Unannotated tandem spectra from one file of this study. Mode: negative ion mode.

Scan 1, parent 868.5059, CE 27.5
strong (>30%): 61.9883

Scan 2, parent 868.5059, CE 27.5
strong (>30%): 61.9883

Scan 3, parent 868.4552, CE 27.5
strong (>30%): 61.9883

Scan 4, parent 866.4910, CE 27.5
strong (>30%): 61.9883

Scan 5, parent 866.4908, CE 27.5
strong (>30%): 61.9883

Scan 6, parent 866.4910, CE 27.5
strong (>30%): 61.9883

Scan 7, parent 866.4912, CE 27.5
strong (>30%): 61.9883

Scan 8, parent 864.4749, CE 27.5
strong (>30%): 61.9883

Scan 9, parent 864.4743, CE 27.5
strong (>30%): 61.9883

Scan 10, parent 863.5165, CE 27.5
strong (>30%): 277.2171 289.1809 307.1915
medium (5-30%): 71.0139 191.1441 209.1182 245.1910 253.0928 278.2209 290.1856
weak (<5%): 61.9883 101.0245 116.9287 163.1131 185.1181 237.1137 263.2020 308.1960

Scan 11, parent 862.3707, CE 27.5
strong (>30%): 61.9883

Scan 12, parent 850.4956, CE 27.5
strong (>30%): 61.9883

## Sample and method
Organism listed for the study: Tamarindus indica
MS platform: Q Exactive
Title: Reference metabolome of Tamarindus indica, several tissues, redundant spectra removed
